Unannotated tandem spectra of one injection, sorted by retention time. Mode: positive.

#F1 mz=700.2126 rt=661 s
(341.280 : 9)
(355.067 : 9)
(371.250 : 11)
(409.267 : 10)
(416.323 : 10)
(417.315 : 18)
(438.281 : 11)
(697.224 : 9)
(697.462 : 13)
(700.211 : 100)

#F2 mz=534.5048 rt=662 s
(83.085 : 1)
(126.036 : 3)
(158.962 : 1)
(268.298 : 3)
(278.283 : 5)
(281.300 : 1)
(282.280 : 6)
(324.274 : 4)
(325.275 : 2)
(534.505 : 100)

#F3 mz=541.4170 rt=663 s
(283.284 : 4)
(287.195 : 100)
(288.199 : 18)
(299.197 : 8)
(538.344 : 21)
(539.342 : 9)
(541.423 : 89)

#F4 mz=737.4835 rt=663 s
(541.427 : 10)
(679.530 : 12)
(680.537 : 4)
(689.508 : 17)
(690.513 : 8)
(701.509 : 100)
(702.510 : 43)
(703.516 : 13)
(722.229 : 5)
(733.735 : 4)

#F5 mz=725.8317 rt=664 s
(409.262 : 2)
(467.308 : 2)
(685.436 : 17)
(686.437 : 6)
(689.506 : 2)
(722.227 : 7)
(722.475 : 6)
(722.727 : 4)
(722.981 : 3)
(725.831 : 100)

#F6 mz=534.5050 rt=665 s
(126.038 : 2)
(278.289 : 3)
(279.289 : 2)
(282.284 : 3)
(324.275 : 4)
(531.391 : 1)
(532.498 : 2)
(534.507 : 100)

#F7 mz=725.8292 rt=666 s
(685.431 : 9)
(686.440 : 3)
(689.512 : 6)
(690.506 : 4)
(722.225 : 3)
(722.473 : 3)
(722.723 : 6)
(722.986 : 3)
(723.470 : 2)
(725.831 : 100)

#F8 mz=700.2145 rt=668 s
(132.985 : 17)
(158.965 : 21)
(226.948 : 21)
(355.070 : 19)
(419.246 : 29)
(576.534 : 17)
(688.950 : 16)
(700.212 : 100)

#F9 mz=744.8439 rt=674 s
(158.963 : 4)
(216.922 : 10)
(701.499 : 5)
(703.964 : 5)
(725.493 : 8)
(725.729 : 5)
(725.824 : 7)
(725.989 : 6)
(742.519 : 6)
(744.839 : 100)

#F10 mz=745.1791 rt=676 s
(216.925 : 12)
(226.951 : 3)
(438.292 : 3)
(496.340 : 3)
(676.454 : 3)
(704.522 : 3)
(725.489 : 4)
(725.981 : 4)
(726.183 : 4)
(745.176 : 100)

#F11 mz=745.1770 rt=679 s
(117.090 : 2)
(226.949 : 1)
(409.268 : 3)
(438.291 : 1)
(559.519 : 2)
(621.423 : 2)
(725.476 : 1)
(725.720 : 2)
(725.980 : 2)
(745.178 : 100)

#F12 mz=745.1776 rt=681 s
(158.965 : 1)
(409.268 : 2)
(554.367 : 1)
(559.521 : 2)
(683.514 : 1)
(703.523 : 6)
(704.514 : 1)
(725.743 : 1)
(725.984 : 2)
(745.176 : 100)

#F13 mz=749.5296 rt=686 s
(329.243 : 3)
(419.255 : 14)
(703.525 : 100)
(704.528 : 48)
(705.532 : 10)
(745.511 : 3)
(745.848 : 8)
(746.177 : 5)
(746.514 : 3)
(747.747 : 4)

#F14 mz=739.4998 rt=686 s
(80.948 : 9)
(467.812 : 6)
(681.543 : 24)
(682.553 : 11)
(703.523 : 100)
(704.524 : 36)
(705.538 : 13)
(736.740 : 9)
(736.991 : 8)
(739.502 : 6)

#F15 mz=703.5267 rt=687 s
(299.063 : 4)
(329.243 : 8)
(356.064 : 4)
(419.251 : 44)
(420.253 : 11)
(703.524 : 100)

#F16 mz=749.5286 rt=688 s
(329.240 : 2)
(419.252 : 16)
(420.259 : 5)
(703.524 : 100)
(704.526 : 51)
(705.532 : 12)
(706.547 : 2)
(745.507 : 2)
(745.848 : 5)
(746.178 : 6)

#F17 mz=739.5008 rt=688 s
(80.947 : 12)
(419.256 : 9)
(681.541 : 30)
(682.547 : 16)
(703.525 : 100)
(704.530 : 47)
(705.530 : 21)
(736.735 : 15)
(736.992 : 6)
(739.499 : 5)

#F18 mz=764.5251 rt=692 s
(226.951 : 4)
(703.520 : 15)
(704.532 : 5)
(744.834 : 4)
(761.096 : 3)
(762.008 : 5)
(762.252 : 11)
(762.505 : 13)
(762.759 : 3)
(764.523 : 100)

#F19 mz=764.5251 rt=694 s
(226.955 : 4)
(525.341 : 2)
(703.517 : 6)
(704.539 : 3)
(745.164 : 2)
(762.002 : 6)
(762.255 : 9)
(762.508 : 6)
(762.745 : 4)
(764.524 : 100)

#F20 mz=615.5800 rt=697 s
(216.921 : 4)
(615.581 : 100)

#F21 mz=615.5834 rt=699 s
(156.986 : 2)
(615.578 : 100)

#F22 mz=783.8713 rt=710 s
(158.963 : 6)
(216.920 : 6)
(310.923 : 3)
(743.761 : 3)
(764.186 : 5)
(764.520 : 4)
(781.191 : 5)
(783.873 : 100)

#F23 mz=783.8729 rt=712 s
(216.927 : 3)
(226.951 : 4)
(781.177 : 3)
(783.872 : 100)

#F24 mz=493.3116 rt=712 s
(158.962 : 14)
(493.316 : 100)

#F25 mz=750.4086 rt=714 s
(158.965 : 2)
(226.954 : 2)
(327.229 : 2)
(693.352 : 4)
(695.352 : 3)
(709.381 : 100)
(710.386 : 55)
(711.380 : 46)
(712.381 : 20)
(747.576 : 2)

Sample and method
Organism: Homo sapiens
Mass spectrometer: maXis
Preparation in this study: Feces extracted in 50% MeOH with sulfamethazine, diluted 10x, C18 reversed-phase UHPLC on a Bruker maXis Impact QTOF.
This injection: clinical group: HIV infection with opioid and methamphetamine addiction; treatment: no buffer; material: feces; extract: 50% methanol; method: C18 RP-UHPLC, Bruker maXis Impact
Data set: SEED - HNRC MIBI HIV fecal samples 04042019
Accession: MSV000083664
